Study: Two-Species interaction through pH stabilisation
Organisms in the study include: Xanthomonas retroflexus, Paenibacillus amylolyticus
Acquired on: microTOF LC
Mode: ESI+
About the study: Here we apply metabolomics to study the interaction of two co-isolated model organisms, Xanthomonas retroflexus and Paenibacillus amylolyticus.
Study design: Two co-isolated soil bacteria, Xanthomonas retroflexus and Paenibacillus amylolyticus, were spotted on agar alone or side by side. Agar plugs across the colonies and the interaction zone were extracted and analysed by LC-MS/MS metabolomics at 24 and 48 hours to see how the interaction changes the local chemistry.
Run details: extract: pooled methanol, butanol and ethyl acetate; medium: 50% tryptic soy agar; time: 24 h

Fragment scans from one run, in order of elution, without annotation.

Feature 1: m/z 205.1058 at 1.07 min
118.071 : 999; 146.066 : 635; 143.078 : 630; 115.060 : 540; 144.085 : 331; 142.071 : 296; 117.065 : 285; 130.071 : 221; 132.086 : 218; 119.074 : 165

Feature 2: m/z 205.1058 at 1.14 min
118.071 : 999; 143.078 : 623; 146.066 : 586; 115.060 : 418; 144.085 : 346; 142.071 : 325; 117.065 : 263; 132.086 : 245; 130.070 : 198; 170.065 : 134

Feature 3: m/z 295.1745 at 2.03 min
136.081 : 999; 119.055 : 459; 91.058 : 186; 120.081 : 94; 137.085 : 85; 118.072 : 46

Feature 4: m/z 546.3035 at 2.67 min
233.134 : 999; 261.129 : 448; 279.138 : 175; 234.139 : 125; 262.131 : 98; 136.082 : 87; 376.194 : 63; 116.075 : 63; 143.123 : 46; 268.169 : 40

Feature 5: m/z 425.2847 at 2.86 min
211.149 : 999; 169.138 : 389; 197.134 : 344; 183.155 : 304; 215.144 : 130; 212.150 : 105; 116.077 : 98; 312.197 : 84; 310.215 : 70; 120.086 : 60

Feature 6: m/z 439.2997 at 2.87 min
229.160 : 999; 326.212 : 569; 230.161 : 164; 183.155 : 129; 327.215 : 113; 211.149 : 111; 98.066 : 58; 126.061 : 30; 212.150 : 23; 213.124 : 23

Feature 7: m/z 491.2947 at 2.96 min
229.159 : 999; 136.081 : 228; 235.149 : 183; 230.163 : 127; 245.133 : 86; 244.137 : 30; 129.108 : 26; 227.112 : 25; 183.157 : 24; 120.085 : 24

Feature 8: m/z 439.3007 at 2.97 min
229.160 : 999; 326.211 : 530; 211.150 : 227; 183.154 : 188; 230.162 : 121; 327.215 : 99; 98.064 : 39; 126.061 : 37; 212.152 : 25; 195.118 : 23

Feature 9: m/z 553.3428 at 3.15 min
229.159 : 999; 326.210 : 982; 200.144 : 249; 327.213 : 203; 230.161 : 118; 228.138 : 63; 183.122 : 46; 201.138 : 41; 263.140 : 40; 195.117 : 35

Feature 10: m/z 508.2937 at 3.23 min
229.160 : 999; 337.226 : 515; 244.170 : 462; 136.080 : 430; 217.139 : 398; 365.220 : 260; 155.087 : 224; 183.155 : 206; 230.162 : 195; 233.133 : 160

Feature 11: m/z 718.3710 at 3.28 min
341.186 : 999; 244.135 : 684; 342.190 : 190; 245.134 : 161; 231.121 : 129; 203.126 : 109; 147.081 : 72; 120.086 : 58; 155.119 : 58; 404.164 : 57

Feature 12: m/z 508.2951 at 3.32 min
337.226 : 999; 217.138 : 847; 244.170 : 843; 365.220 : 551; 136.081 : 518; 155.087 : 484; 252.138 : 403; 183.155 : 392; 245.139 : 238; 233.133 : 221

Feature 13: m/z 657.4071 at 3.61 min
360.195 : 999; 263.144 : 522; 361.199 : 189; 199.149 : 121; 171.154 : 97; 264.146 : 72; 197.134 : 41; 195.118 : 30; 296.202 : 25; 298.215 : 22

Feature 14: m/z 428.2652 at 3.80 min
298.181 : 999; 397.245 : 548; 263.144 : 504; 197.134 : 484; 199.114 : 420; 296.201 : 386; 169.137 : 326; 171.120 : 273; 280.170 : 233; 369.253 : 195

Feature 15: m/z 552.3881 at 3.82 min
229.159 : 999; 211.149 : 519; 183.154 : 245; 230.162 : 116; 324.231 : 77; 212.152 : 60; 306.220 : 49; 342.238 : 38; 184.156 : 33; 439.291 : 23

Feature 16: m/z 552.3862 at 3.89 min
229.160 : 999; 211.149 : 569; 183.154 : 218; 230.162 : 112; 324.231 : 78; 212.152 : 68; 306.221 : 47; 342.240 : 36; 184.157 : 29; 439.295 : 23

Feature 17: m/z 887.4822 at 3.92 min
365.222 : 999; 480.282 : 854; 337.227 : 606; 481.284 : 245; 261.129 : 213; 887.472 : 200; 366.221 : 194; 183.156 : 188; 627.347 : 169; 211.150 : 158

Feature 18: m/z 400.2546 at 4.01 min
214.134 : 999; 197.108 : 577; 169.115 : 503; 186.140 : 455; 112.093 : 454; 311.190 : 309; 249.107 : 250; 183.154 : 203; 221.106 : 194; 155.086 : 191

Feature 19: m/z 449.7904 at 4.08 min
430.260 : 999; 214.135 : 291; 197.109 : 282; 413.234 : 274; 431.262 : 260; 169.115 : 184; 112.094 : 159; 311.188 : 138; 157.114 : 120; 441.228 : 113

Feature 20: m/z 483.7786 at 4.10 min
263.145 : 999; 296.203 : 822; 197.135 : 735; 169.139 : 553; 360.196 : 400; 395.269 : 376; 310.146 : 323; 381.218 : 262; 409.211 : 240; 264.145 : 172

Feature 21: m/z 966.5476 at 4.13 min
360.195 : 999; 263.143 : 235; 361.198 : 233; 508.276 : 200; 409.211 : 184; 381.217 : 81; 509.280 : 55; 310.144 : 52; 480.284 : 43; 410.212 : 43

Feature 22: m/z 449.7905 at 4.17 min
430.258 : 999; 214.135 : 248; 431.259 : 239; 413.230 : 237; 169.113 : 222; 197.108 : 180; 183.155 : 96; 311.189 : 94; 441.226 : 92; 217.140 : 90

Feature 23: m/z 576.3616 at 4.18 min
404.729 : 999; 390.731 : 860; 342.206 : 695; 405.231 : 565; 391.234 : 523; 331.197 : 355; 155.087 : 350; 231.174 : 330; 183.153 : 311; 356.202 : 302

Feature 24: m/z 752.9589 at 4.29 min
360.194 : 999; 263.143 : 559; 361.197 : 228; 264.145 : 90; 308.202 : 56; 211.148 : 53; 409.244 : 43; 638.349 : 41; 195.116 : 41; 183.154 : 34

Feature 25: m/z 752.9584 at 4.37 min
360.194 : 999; 263.143 : 522; 361.197 : 240; 264.145 : 88; 211.149 : 80; 308.203 : 71; 197.132 : 39; 409.243 : 37; 638.349 : 36; 537.304 : 33

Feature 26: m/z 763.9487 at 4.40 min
360.195 : 999; 263.142 : 465; 361.197 : 274; 707.895 : 206; 211.148 : 185; 707.395 : 160; 183.154 : 103; 382.178 : 95; 308.200 : 91; 264.145 : 66

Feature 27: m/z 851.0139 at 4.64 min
437.203 : 999; 231.174 : 587; 409.210 : 582; 338.138 : 541; 169.139 : 500; 211.149 : 324; 441.306 : 300; 550.286 : 258; 183.154 : 246; 438.205 : 214

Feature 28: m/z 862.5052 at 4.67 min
437.202 : 999; 169.138 : 799; 338.138 : 763; 231.174 : 721; 409.210 : 563; 441.308 : 438; 183.154 : 358; 211.149 : 347; 500.289 : 344; 197.133 : 273

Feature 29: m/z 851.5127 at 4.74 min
437.203 : 999; 409.209 : 698; 231.174 : 691; 338.137 : 629; 169.138 : 471; 211.148 : 360; 441.306 : 325; 550.287 : 276; 438.205 : 256; 183.154 : 226

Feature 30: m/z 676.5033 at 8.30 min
535.474 : 999; 536.479 : 365; 537.483 : 107; 237.228 : 84; 268.268 : 62; 109.108 : 47; 299.264 : 46; 311.268 : 44; 280.273 : 41; 121.107 : 34

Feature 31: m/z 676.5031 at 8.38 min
535.470 : 999; 536.476 : 466; 537.480 : 121; 237.225 : 89; 268.267 : 89; 299.260 : 76; 311.262 : 72; 219.212 : 49; 121.107 : 44; 280.268 : 41

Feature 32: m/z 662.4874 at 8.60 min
521.456 : 999; 522.459 : 434; 523.470 : 426; 524.477 : 109; 268.266 : 90; 299.264 : 67; 225.224 : 63; 254.250 : 63; 237.224 : 62; 223.210 : 57

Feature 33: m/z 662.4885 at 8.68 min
521.458 : 999; 523.471 : 452; 522.460 : 376; 524.473 : 152; 299.262 : 83; 268.265 : 65; 519.441 : 61; 219.214 : 55; 254.257 : 54; 237.227 : 51

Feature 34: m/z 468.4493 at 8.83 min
368.354 : 999; 311.299 : 647; 369.358 : 271; 328.324 : 148; 312.301 : 135; 102.094 : 62; 329.328 : 44

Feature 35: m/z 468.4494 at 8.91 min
368.355 : 999; 311.298 : 650; 369.358 : 264; 468.442 : 205; 312.301 : 140; 328.324 : 139; 102.096 : 69; 329.324 : 46; 370.361 : 42; 394.368 : 32

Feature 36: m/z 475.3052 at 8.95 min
307.112 : 999; 251.051 : 877; 363.173 : 660; 308.118 : 224; 364.178 : 159; 252.057 : 146; 365.180 : 33

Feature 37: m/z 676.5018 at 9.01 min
535.471 : 999; 536.475 : 314; 267.126 : 240; 323.190 : 232; 537.484 : 107; 415.175 : 93; 280.269 : 84; 299.262 : 81; 237.225 : 78; 471.237 : 73

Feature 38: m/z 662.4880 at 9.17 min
521.456 : 999; 523.471 : 643; 522.458 : 424; 524.476 : 175; 268.269 : 106; 237.224 : 97; 299.261 : 79; 280.268 : 72; 211.210 : 61; 137.139 : 58

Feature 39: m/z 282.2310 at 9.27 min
134.102 : 999; 211.140 : 285; 210.134 : 200; 135.105 : 82; 106.069 : 45; 212.145 : 39; 224.150 : 38; 170.100 : 24

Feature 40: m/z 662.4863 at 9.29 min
521.459 : 999; 523.472 : 917; 522.460 : 454; 524.475 : 247; 268.268 : 169; 299.262 : 93; 280.266 : 93; 211.209 : 74; 254.257 : 64; 109.105 : 61

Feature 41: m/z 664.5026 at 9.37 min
523.471 : 999; 521.457 : 882; 524.474 : 453; 522.458 : 335; 268.267 : 157; 299.261 : 134; 237.226 : 89; 280.268 : 67; 525.477 : 67; 95.089 : 54

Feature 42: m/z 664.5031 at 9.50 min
523.474 : 999; 521.458 : 524; 524.477 : 342; 522.461 : 230; 299.264 : 134; 268.270 : 117; 525.478 : 69; 207.218 : 48; 211.214 : 46; 280.267 : 37

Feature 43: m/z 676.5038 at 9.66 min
535.471 : 999; 536.477 : 378; 537.482 : 141; 268.267 : 91; 237.226 : 87; 299.261 : 68; 311.258 : 54; 135.123 : 40; 280.268 : 39; 219.216 : 37

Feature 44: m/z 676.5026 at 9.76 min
535.469 : 999; 536.474 : 322; 537.483 : 156; 237.225 : 122; 280.264 : 82; 299.260 : 81; 95.089 : 70; 268.268 : 70; 311.260 : 60; 219.216 : 53

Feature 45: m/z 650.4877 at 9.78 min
509.457 : 999; 507.442 : 312; 510.459 : 264; 508.444 : 130; 268.269 : 56; 211.210 : 55; 511.464 : 51; 285.245 : 47; 299.265 : 35; 95.091 : 33

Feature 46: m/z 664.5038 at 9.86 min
523.473 : 999; 524.476 : 416; 521.458 : 221; 268.266 : 145; 299.261 : 101; 522.460 : 91; 525.478 : 74; 123.123 : 48; 95.090 : 39; 225.226 : 30

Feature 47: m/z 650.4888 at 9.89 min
509.457 : 999; 510.459 : 338; 507.442 : 250; 508.443 : 156; 268.269 : 87; 254.254 : 71; 299.261 : 50; 109.105 : 46; 123.123 : 46; 285.248 : 45

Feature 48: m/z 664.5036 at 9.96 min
523.472 : 999; 524.475 : 389; 521.456 : 184; 268.268 : 127; 299.260 : 102; 522.458 : 69; 525.479 : 64; 225.225 : 33; 207.215 : 30; 95.089 : 29

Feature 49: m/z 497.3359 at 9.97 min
369.210 : 999; 370.209 : 138

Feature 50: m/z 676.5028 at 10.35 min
535.470 : 999; 536.477 : 361; 533.457 : 211; 537.483 : 148; 534.460 : 119; 237.225 : 107; 268.268 : 86; 299.261 : 79; 311.260 : 72; 219.216 : 64

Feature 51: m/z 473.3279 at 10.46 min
361.195 : 999; 305.135 : 490; 249.073 : 204; 362.201 : 181; 417.254 : 106; 306.136 : 61; 250.075 : 54

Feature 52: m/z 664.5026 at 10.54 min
523.472 : 999; 524.475 : 367; 521.457 : 150; 268.269 : 135; 299.261 : 82; 522.458 : 77; 525.476 : 51; 225.224 : 46; 95.090 : 35; 207.214 : 35

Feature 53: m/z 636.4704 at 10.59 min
495.440 : 999; 496.445 : 274; 599.328 : 105; 465.216 : 94; 268.269 : 87; 497.449 : 81; 271.231 : 60; 240.236 : 56; 521.270 : 55; 299.262 : 53

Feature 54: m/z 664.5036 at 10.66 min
523.472 : 999; 524.475 : 390; 521.455 : 177; 268.268 : 166; 299.261 : 123; 522.461 : 88; 525.473 : 55; 95.089 : 51; 225.227 : 37; 269.273 : 35

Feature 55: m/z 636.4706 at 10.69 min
495.443 : 999; 496.445 : 301; 268.270 : 112; 497.452 : 72; 299.260 : 62; 285.247 : 54

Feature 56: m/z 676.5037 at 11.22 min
535.470 : 999; 536.474 : 382; 237.227 : 107; 537.482 : 105; 268.266 : 86; 280.268 : 59; 311.266 : 56; 299.265 : 47; 219.217 : 39; 149.138 : 34

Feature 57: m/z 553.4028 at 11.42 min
313.185 : 999; 314.187 : 153; 263.203 : 61; 315.187 : 45; 312.180 : 22

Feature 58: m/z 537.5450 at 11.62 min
282.284 : 999; 283.288 : 163; 299.309 : 138; 281.301 : 120; 300.309 : 29

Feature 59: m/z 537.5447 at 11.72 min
282.284 : 999; 283.284 : 186; 281.299 : 131; 299.309 : 84; 300.305 : 52

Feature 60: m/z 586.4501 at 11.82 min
474.313 : 999; 530.373 : 333; 418.248 : 330; 475.319 : 289; 362.192 : 191; 531.380 : 111; 419.255 : 94; 306.126 : 87; 476.322 : 54
